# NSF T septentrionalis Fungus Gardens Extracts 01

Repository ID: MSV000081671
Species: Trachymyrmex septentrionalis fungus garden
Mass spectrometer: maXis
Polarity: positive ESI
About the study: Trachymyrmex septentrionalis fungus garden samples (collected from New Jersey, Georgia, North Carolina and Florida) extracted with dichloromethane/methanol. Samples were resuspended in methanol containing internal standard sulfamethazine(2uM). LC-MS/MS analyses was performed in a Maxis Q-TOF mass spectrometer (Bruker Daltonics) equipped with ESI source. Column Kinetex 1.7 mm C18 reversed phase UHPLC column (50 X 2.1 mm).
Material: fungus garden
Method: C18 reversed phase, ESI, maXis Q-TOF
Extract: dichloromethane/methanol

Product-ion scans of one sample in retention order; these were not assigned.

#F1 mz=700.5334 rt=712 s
249.1769		0.63
297.2807		0.92
298.2994		0.75
355.0745		0.73
389.2483		0.91
429.2807		1.00
487.3209		0.99
629.5194		0.96
675.9813		0.83
698.6413		0.68

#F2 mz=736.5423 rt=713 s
453.2203		0.07
454.2253		0.04
579.3511		0.12
593.3732		0.34
594.3786		0.11
717.4855		0.05
719.5132		1.00
720.5264		0.50
721.5272		0.16
734.5812		0.07

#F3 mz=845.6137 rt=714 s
333.2088		0.20
351.2140		0.13
721.4883		0.14
727.5107		0.16
728.4897		0.13
788.6508		0.14
841.6343		0.21
843.5528		0.18
843.6302		0.15
845.6099		1.00

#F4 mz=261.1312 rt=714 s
184.1094		0.13
206.1247		0.14
220.1302		0.12
220.1758		0.10
228.8920		0.12
261.1334		1.00

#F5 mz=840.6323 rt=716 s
297.0918		0.19
437.7733		0.16
477.3163		0.17
597.4933		0.17
727.4849		0.17
780.5417		0.18
783.8703		0.19
837.6541		0.19
838.6817		0.31
840.6424		1.00

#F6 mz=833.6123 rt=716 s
221.0808		0.09
236.0279		0.08
249.0703		0.15
250.0781		0.05
267.0872		0.23
285.0983		0.09
599.5142		0.05
771.5616		0.05
831.6091		0.23
833.6096		1.00

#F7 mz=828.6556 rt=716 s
221.0845		0.39
249.0738		0.28
263.0867		0.26
265.0692		0.18
267.0868		1.00
269.1264		0.18
309.2753		0.55
311.2933		0.20
397.2243		0.19
828.6459		0.24

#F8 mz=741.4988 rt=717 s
306.2797		0.01
465.3676		0.02
599.4918		0.01
600.5125		0.01
721.5194		0.02
737.5725		0.01
738.5362		0.02
739.4793		0.02
739.5382		0.01
741.4990		1.00

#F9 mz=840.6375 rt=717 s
236.0307		0.24
269.0984		0.14
351.2202		0.16
381.2231		0.12
493.3679		0.14
616.4067		0.12
728.5114		0.17
780.5613		0.15
837.8577		0.13
840.6349		1.00

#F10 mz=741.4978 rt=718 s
211.0604		0.01
453.2201		0.02
578.5116		0.02
599.5112		0.02
600.5003		0.03
601.5217		0.02
720.5142		0.02
721.5322		0.01
738.5201		0.02
741.4960		1.00

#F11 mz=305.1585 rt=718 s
176.8569		0.09
223.8779		0.10
245.8833		0.07
246.1286		0.08
279.9050		0.08
289.1831		0.11
303.1794		0.03
305.1581		1.00

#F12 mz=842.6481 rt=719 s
305.2162		0.03
369.2243		0.03
576.4990		0.03
729.5137		0.04
730.5370		0.04
731.5235		0.04
733.5320		0.03
785.4965		0.03
840.6422		0.28
842.6465		1.00

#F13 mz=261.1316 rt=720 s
220.1414		0.08
259.1872		0.08
261.1314		1.00

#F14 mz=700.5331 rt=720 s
233.1705		0.66
297.2809		1.00
298.2901		0.61
341.0158		0.41
355.0805		0.34
389.2578		0.59
546.3679		0.37
561.5006		0.37
630.5146		0.37
698.4749		0.37

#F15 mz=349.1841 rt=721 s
289.1267		0.12
307.2225		0.06
315.1919		0.06
349.1858		1.00

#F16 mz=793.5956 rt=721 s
513.3593		0.28
514.3637		0.16
578.5240		0.20
601.5093		0.09
608.4880		0.09
621.4902		0.17
727.4973		0.09
789.5649		0.10
790.5791		0.14
793.5912		1.00

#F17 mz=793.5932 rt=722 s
195.0947		0.16
491.3656		0.12
513.3440		0.10
537.0225		0.11
576.5169		0.11
609.4788		0.14
622.4839		0.12
738.4879		0.11
791.5524		0.12
793.5952		1.00

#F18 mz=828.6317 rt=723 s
236.0282		0.09
391.2830		0.34
392.2878		0.13
480.3259		0.05
481.3348		0.08
499.3471		0.05
575.4296		0.09
610.4742		0.06
825.9728		0.07
828.6353		1.00

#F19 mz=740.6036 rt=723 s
201.1668		0.13
221.0443		0.28
239.0557		1.00
257.0671		0.28
576.5038		0.17
599.5011		0.70
600.5049		0.35
603.5317		0.12
719.5414		0.12
720.5429		0.20

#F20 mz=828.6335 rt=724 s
207.1339		0.03
210.1883		0.04
236.0264		0.04
254.1521		0.05
391.2870		0.30
392.2845		0.07
575.4286		0.10
575.5076		0.04
759.4696		0.03
828.6337		1.00

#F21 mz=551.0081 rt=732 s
225.0496		0.84
281.9839		0.53
415.9901		0.54
423.4494		1.00
443.1273		0.60
453.9669		0.52
462.9875		0.79
469.4974		0.57
494.0362		0.56
545.9660		0.54

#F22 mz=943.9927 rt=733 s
288.9208		0.11
411.2914		0.11
542.1340		0.09
602.5226		0.09
670.6019		0.10
682.6333		0.20
683.6414		0.13
740.2194		0.11
792.4276		0.09
943.9937		1.00

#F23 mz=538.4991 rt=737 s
206.8913		0.78
223.0337		0.75
361.8338		0.69
365.9478		1.00
368.3190		0.80
372.3000		0.93
407.9121		0.72
412.0063		0.71
424.4868		0.76
507.4963		0.97

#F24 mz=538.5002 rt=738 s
347.8568		0.48
373.2799		0.46
386.4772		1.00
398.8580		0.42
398.9302		0.74
433.4857		0.97
433.9660		0.48
442.4807		0.70
449.2042		0.54
476.7082		0.51

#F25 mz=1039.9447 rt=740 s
331.8190		0.16
524.8387		0.15
881.9885		0.18
922.0020		0.16
942.4380		0.16
977.9430		0.20
1005.9488		0.14
1021.9341		1.00
1022.9412		0.19
1039.9493		0.92

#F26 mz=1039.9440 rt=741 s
977.9360		0.30
977.9849		0.20
978.9449		0.18
989.9333		0.18
995.9681		0.37
1013.9758		0.24
1021.9368		1.00
1022.9311		0.24
1036.1173		0.20
1039.9421		0.81

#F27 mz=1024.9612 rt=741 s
284.9472		0.22
322.8826		0.21
889.9490		0.22
922.0289		0.40
983.9367		0.47
987.0932		0.27
1001.9381		1.00
1002.9504		0.57
1003.9376		0.85
1005.9694		0.22

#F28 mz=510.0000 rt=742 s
302.9620		0.67
330.9687		0.79
358.2047		0.64
418.2798		0.57
424.4754		1.00
430.1912		0.59
433.9822		0.73
441.4796		0.90
460.5054		0.77
480.6656		0.72

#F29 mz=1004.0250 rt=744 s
264.8889		0.08
402.9200		0.07
746.6125		0.07
773.5125		0.07
805.1739		0.07
818.2142		0.07
922.0071		0.08
943.9914		1.00
944.9861		0.30
945.0370		0.13

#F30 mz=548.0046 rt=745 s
275.3015		0.55
308.8756		0.70
366.4500		0.57
375.4635		1.00
384.4669		0.57
412.2444		0.58
421.5056		0.62
428.7929		0.74
482.8112		0.55
545.9515		0.60

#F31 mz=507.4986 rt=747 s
269.8189		0.52
297.8101		0.45
328.8198		0.47
360.9992		0.56
375.2140		0.55
386.4779		1.00
386.9677		0.64
404.4927		0.63
427.3143		0.65
433.4763		0.55

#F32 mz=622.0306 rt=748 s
207.8984		0.12
358.1027		0.17
372.3843		0.14
397.0430		0.17
457.4402		0.12
489.0672		0.14
499.6524		0.12
540.0028		0.28
551.7399		0.14
622.0275		1.00

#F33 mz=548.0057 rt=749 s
209.9731		0.64
248.9787		0.63
420.7634		0.97
431.4575		0.72
433.4696		0.71
454.3493		0.74
466.2632		0.67
491.4715		1.00
509.0257		0.74
527.0096		0.76

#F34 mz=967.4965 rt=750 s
438.3065		0.13
684.7917		0.11
695.6266		0.15
767.8746		0.11
850.4927		0.12
850.7214		0.11
880.6095		0.12
907.9370		0.11
922.0068		1.00
923.0222		0.44

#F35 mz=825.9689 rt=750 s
476.9163		0.16
477.7649		0.11
501.8374		0.14
528.2269		0.14
541.8430		0.13
626.9310		0.13
669.5966		0.27
673.6988		0.15
700.1827		0.20
825.9655		1.00

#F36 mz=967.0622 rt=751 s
413.0438		0.11
678.7864		0.11
705.6519		0.11
779.6797		0.11
789.9636		0.12
790.0106		0.15
880.5894		0.12
922.0087		1.00
923.0123		0.13
927.9290		0.12

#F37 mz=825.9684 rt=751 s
318.8708		0.14
346.3232		0.16
517.3441		0.19
520.6053		0.16
569.0800		0.13
606.8134		0.16
636.2162		0.15
644.7913		0.24
822.0265		0.14
825.9653		1.00

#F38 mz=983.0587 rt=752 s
296.8764		0.08
670.3038		0.12
676.8189		0.09
762.9260		0.08
817.8167		0.08
922.0138		1.00
924.0206		0.13
926.0342		0.09
943.9904		0.13
944.5212		0.10

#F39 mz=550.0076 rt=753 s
248.0564		0.57
273.8987		0.59
295.1988		0.70
354.4058		0.65
370.8828		0.54
409.2788		0.77
433.9544		0.57
453.9414		1.00
460.8359		0.64
545.9515		0.84

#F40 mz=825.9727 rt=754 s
383.7978		0.14
402.9321		0.13
557.7126		0.20
574.1089		0.15
581.9355		0.16
582.7129		0.18
599.1708		0.14
602.0031		0.17
822.0359		0.17
825.9745		1.00

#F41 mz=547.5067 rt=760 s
247.9271		0.95
291.9062		0.70
351.9498		0.87
366.0948		1.00
381.0570		0.79
383.2127		0.78
398.9722		0.73
406.2831		0.73
430.3553		0.87
453.9478		0.75

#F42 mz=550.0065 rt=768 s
340.8804		0.63
362.0120		0.74
418.8830		0.71
424.4820		1.00
432.4725		0.79
441.5114		0.90
453.9418		0.94
454.9101		0.93
469.3877		0.88
471.9906		0.68

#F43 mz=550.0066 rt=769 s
312.9227		0.60
337.2067		0.47
340.9276		0.50
350.9808		0.69
355.0867		0.79
415.0682		0.47
425.4862		0.67
437.8238		0.51
464.0075		1.00
483.0102		0.55

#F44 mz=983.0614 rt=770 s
534.9050		0.12
636.6141		0.12
789.9954		0.17
863.0728		0.13
922.0098		1.00
922.9811		0.15
923.0471		0.27
924.0501		0.15
943.9998		0.25
944.9899		0.14

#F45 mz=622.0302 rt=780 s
300.1537		0.11
356.0938		0.14
382.9818		0.09
423.8245		0.13
447.7760		0.10
540.0109		0.17
545.8369		0.14
558.0193		0.15
605.2451		0.11
622.0319		1.00

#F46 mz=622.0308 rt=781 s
194.8750		0.11
294.8526		0.09
365.0149		0.10
395.4777		0.10
427.7656		0.17
470.9713		0.10
477.9911		0.14
540.0069		0.09
558.0181		0.13
622.0308		1.00

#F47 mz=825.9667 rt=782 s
408.7530		0.09
520.6649		0.09
527.8544		0.09
545.7874		0.10
573.7037		0.10
663.6548		0.10
734.3215		0.10
784.0320		0.09
823.0345		0.21
825.9642		1.00

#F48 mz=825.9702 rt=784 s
293.9589		0.17
497.8830		0.09
516.8688		0.13
532.7970		0.13
579.9536		0.17
645.8136		0.11
662.2618		0.17
822.0308		0.28
823.0121		0.12
825.9681		1.00

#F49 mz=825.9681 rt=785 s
436.8362		0.11
510.8626		0.08
550.8784		0.10
563.7050		0.11
597.4377		0.09
600.8439		0.09
625.9070		0.08
628.6716		0.08
822.0136		0.28
825.9641		1.00

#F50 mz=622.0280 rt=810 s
441.0074		0.08
458.0447		0.09
514.8338		0.10
540.0016		0.15
558.0377		0.19
562.8758		0.07
622.0261		1.00

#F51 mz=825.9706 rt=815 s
448.9703		0.12
451.0375		0.10
497.9395		0.10
508.7012		0.10
514.9860		0.09
636.6471		0.09
637.7704		0.15
637.9733		0.14
727.0812		0.16
825.9720		1.00

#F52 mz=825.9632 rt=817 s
311.9799		0.10
423.8810		0.11
432.8018		0.10
533.9265		0.11
540.8647		0.13
621.6885		0.10
654.2069		0.12
655.7159		0.09
821.9993		0.13
825.9729		1.00

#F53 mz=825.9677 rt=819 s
256.0674		0.13
335.1935		0.16
431.8047		0.10
454.8075		0.11
482.8678		0.12
580.8524		0.15
639.6998		0.13
644.5875		0.11
822.9271		0.15
825.9760		1.00

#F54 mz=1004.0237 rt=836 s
481.8210		0.08
637.9726		0.08
770.7129		0.07
782.9471		0.08
848.4545		0.07
922.0182		0.20
923.0262		0.06
944.0020		1.00
944.9883		0.23
946.0132		0.16

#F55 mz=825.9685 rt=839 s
219.1154		0.16
261.0444		0.15
548.0107		0.10
552.5035		0.19
611.9360		0.10
656.7823		0.10
661.8884		0.14
705.0131		0.12
822.0266		0.23
825.9620		1.00

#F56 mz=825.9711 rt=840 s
307.9607		0.19
408.9384		0.12
450.8942		0.22
593.0541		0.12
657.8437		0.16
660.1904		0.27
822.0283		0.13
823.0157		0.15
824.0545		0.12
825.9722		1.00
